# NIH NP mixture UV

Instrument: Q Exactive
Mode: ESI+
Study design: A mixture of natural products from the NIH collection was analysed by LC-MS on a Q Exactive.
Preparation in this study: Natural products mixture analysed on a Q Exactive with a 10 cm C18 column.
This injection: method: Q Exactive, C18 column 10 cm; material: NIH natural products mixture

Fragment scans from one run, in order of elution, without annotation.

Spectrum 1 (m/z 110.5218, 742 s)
mass = [77.9990, 87.0041, 88.0043, 96.0094, 97.0096]
abundance = [9, 61, 100, 5, 44]

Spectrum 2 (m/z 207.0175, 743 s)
mass = [102.9564, 115.9641, 116.9719, 133.9746, 156.9908, 165.9910, 184.0015]
abundance = [3, 100, 17, 42, 6, 7, 10]

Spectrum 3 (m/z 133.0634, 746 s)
mass = [89.0020, 90.0007, 98.0073, 99.0060, 101.0113, 112.0179, 117.9595, 118.9675, 119.9574]
abundance = [100, 16, 56, 9, 4, 4, 24, 7, 3]

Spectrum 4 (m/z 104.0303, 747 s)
mass = [72.0094, 81.0145, 90.0197, 97.0075]
abundance = [20, 100, 21, 51]

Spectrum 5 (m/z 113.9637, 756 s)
mass = [71.0294, 72.9374, 80.0345, 81.9959, 86.0601, 90.9477, 91.0011, 100.0059, 100.0243, 108.9583, 113.9638]
abundance = [100, 37, 12, 10, 5, 31, 65, 8, 4, 10, 6]

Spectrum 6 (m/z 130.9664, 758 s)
mass = [87.0041, 88.0043, 97.0095, 111.0202, 113.9637, 115.9640, 116.9718]
abundance = [13, 100, 46, 3, 5, 22, 6]

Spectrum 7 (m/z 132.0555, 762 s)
mass = [73.0287, 88.0043, 89.0020, 97.0095, 98.0072, 115.9641, 116.9722, 117.9594, 118.9673]
abundance = [5, 100, 46, 46, 20, 24, 6, 9, 3]

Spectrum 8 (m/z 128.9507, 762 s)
mass = [85.0069, 86.0065, 86.0256, 86.9165, 87.0549, 87.0921, 94.0121, 95.0116, 95.0309, 110.0744, 111.9682, 114.0785, 118.9673]
abundance = [100, 38, 21, 4, 6, 5, 12, 6, 5, 5, 13, 4, 12]

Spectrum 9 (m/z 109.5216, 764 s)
mass = [72.9374, 74.9979, 77.9990, 86.0065, 87.0041, 90.9478, 96.0093]
abundance = [3, 6, 14, 5, 100, 4, 7]

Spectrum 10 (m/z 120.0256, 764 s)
mass = [76.9985, 78.9307, 79.0214, 86.0036, 95.0089, 96.9412, 102.0915]
abundance = [3, 4, 100, 24, 5, 4, 9]

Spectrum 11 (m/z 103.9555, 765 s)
mass = [72.0093, 81.0145, 90.0197, 97.0077]
abundance = [37, 100, 55, 31]

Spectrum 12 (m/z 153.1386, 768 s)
mass = [71.9296, 71.9405, 79.9967, 88.0043, 89.0021, 97.0096, 98.0074, 100.0144, 101.0112, 111.0803, 111.9683, 112.0180, 112.9667, 115.9637, 117.9595, 118.9672, 129.9789, 135.9702, 140.9756, 148.9771, 153.1387]
abundance = [2, 4, 3, 9, 47, 5, 26, 7, 5, 1, 2, 7, 2, 2, 8, 2, 2, 6, 3, 2, 100]

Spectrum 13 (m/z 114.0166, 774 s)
mass = [71.0294, 72.9374, 80.0345, 81.9960, 86.0601, 90.9478, 91.0011, 100.0061, 100.0244, 108.9583]
abundance = [100, 48, 12, 16, 8, 42, 82, 11, 3, 17]

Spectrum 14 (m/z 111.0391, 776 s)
mass = [88.0043, 89.0020, 97.0096, 98.0071]
abundance = [100, 5, 45, 3]

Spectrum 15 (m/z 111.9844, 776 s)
mass = [88.0043, 89.0020, 97.0095, 98.0073]
abundance = [11, 100, 6, 53]

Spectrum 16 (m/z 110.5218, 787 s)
mass = [77.9989, 87.0041, 88.0043, 96.0093, 97.0096]
abundance = [8, 62, 100, 4, 46]

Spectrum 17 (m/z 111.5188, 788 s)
mass = [88.0043, 89.0020, 97.0096, 98.0072]
abundance = [100, 46, 46, 22]

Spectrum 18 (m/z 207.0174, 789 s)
mass = [102.9563, 115.9641, 116.9719, 133.9746, 156.9908, 165.9911, 184.0016]
abundance = [3, 100, 16, 43, 6, 7, 10]

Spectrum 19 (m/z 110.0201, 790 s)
mass = [72.9375, 77.9989, 87.0041, 88.0043, 90.9477, 96.0092]
abundance = [4, 14, 100, 5, 4, 8]

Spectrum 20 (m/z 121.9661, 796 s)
mass = [70.0129, 79.0181, 79.0545, 88.0233, 121.9663]
abundance = [24, 100, 4, 45, 6]

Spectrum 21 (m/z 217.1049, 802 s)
mass = [80.9480, 90.9768, 152.9382, 153.9368, 212.8773, 217.1048]
abundance = [62, 14, 7, 7, 5, 100]

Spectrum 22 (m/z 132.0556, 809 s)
mass = [73.0287, 88.0043, 89.0020, 97.0096, 98.0072, 111.0202, 115.9641, 116.9721, 117.9595]
abundance = [15, 100, 48, 49, 21, 3, 25, 6, 10]

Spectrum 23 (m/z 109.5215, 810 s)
mass = [72.9374, 77.9990, 86.0065, 87.0041, 90.9477, 96.0093]
abundance = [3, 15, 5, 100, 4, 10]

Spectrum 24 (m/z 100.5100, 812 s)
mass = [72.0812, 83.0856, 84.0891]
abundance = [9, 100, 8]

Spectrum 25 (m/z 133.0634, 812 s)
mass = [89.0020, 90.0007, 98.0073, 99.0060, 101.0114, 117.9595, 118.9676, 119.9572]
abundance = [100, 15, 52, 11, 4, 23, 6, 4]

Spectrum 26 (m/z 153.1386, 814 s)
mass = [79.9968, 88.0043, 89.0020, 93.0701, 96.0810, 97.0095, 98.0073, 99.0063, 100.0145, 101.0114, 107.0855, 111.0203, 111.0807, 111.9681, 112.0177, 115.9644, 117.9596, 125.1072, 135.9703, 140.9754, 153.1386]
abundance = [1, 4, 17, 1, 1, 2, 10, 1, 3, 2, 1, 1, 2, 1, 3, 1, 4, 1, 2, 1, 100]

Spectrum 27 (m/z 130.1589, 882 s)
mass = [74.0966, 88.1120, 130.1590]
abundance = [21, 6, 100]

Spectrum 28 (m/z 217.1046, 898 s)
mass = [74.0551, 109.8649, 174.0002, 188.9499, 217.1046]
abundance = [6, 6, 7, 7, 100]

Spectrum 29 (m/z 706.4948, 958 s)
mass = [115.1192, 129.1680, 251.0463, 327.0785, 383.1403, 439.2032, 480.7115, 495.2657, 539.6465, 551.3271, 607.3900, 653.1165, 663.4533]
abundance = [4, 4, 6, 70, 45, 68, 4, 100, 4, 42, 53, 4, 35]

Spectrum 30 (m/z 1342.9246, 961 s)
mass = [147.1171, 258.0802, 327.0785, 350.7374, 383.1406, 439.2036, 449.7610, 495.2655, 551.3277, 607.3896, 607.4781, 663.4538, 670.0132, 1236.2463]
abundance = [3, 4, 47, 3, 45, 46, 3, 100, 31, 49, 4, 86, 3, 4]
